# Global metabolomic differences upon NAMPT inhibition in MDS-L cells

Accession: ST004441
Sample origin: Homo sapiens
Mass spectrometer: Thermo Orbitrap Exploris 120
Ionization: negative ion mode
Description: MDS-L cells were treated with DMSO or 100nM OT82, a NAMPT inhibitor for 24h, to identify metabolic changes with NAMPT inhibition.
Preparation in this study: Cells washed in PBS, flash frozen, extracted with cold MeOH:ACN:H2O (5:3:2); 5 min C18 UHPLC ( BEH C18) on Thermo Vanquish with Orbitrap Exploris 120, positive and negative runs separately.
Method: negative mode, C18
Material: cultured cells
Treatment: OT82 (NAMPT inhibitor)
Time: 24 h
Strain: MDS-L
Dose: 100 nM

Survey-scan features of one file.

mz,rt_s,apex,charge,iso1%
401.302,232,3.6e4,-,-
411.348,232,3.5e4,-,-
199.170,232,1.3e5,-,-
364.961,232,5.7e4,-,-
238.901,232,2.9e4,-,-
178.973,232,2.1e5,-,-
282.958,232,1.3e5,-,-
342.895,232,4.3e4,-,-
135.895,233,1.8e5,-,-
436.813,233,3.7e4,-,-
99.006,233,1.9e5,-,-
118.927,233,1.9e5,-,-
227.202,233,8.4e4,1,17
336.887,233,1.0e5,-,-
336.878,233,3.8e4,-,-
299.259,233,3.5e4,-,-
440.872,233,3.4e4,-,-
198.918,234,7.2e4,-,-
320.914,234,4.3e4,-,-
136.892,234,4.0e5,-,-
213.186,234,4.5e4,-,-
361.010,234,3.0e4,-,-
380.935,234,2.8e4,-,-
258.913,234,4.6e4,-,-
434.864,234,3.6e4,-,-
456.846,234,5.3e4,-,-
358.869,234,4.7e4,-,-
298.932,235,8.9e4,-,-
132.900,235,6.5e4,-,-
200.955,235,6.0e4,-,-
260.892,235,4.2e4,-,-
176.895,235,6.9e4,-,-
318.891,235,4.2e4,-,-
360.818,235,2.9e4,-,-
192.911,235,2.2e5,-,-
478.828,235,3.8e4,-,-
118.952,235,3.5e4,-,-
173.009,235,3.0e4,-,-
106.041,235,1.3e5,-,-
273.883,235,9.0e4,-,-
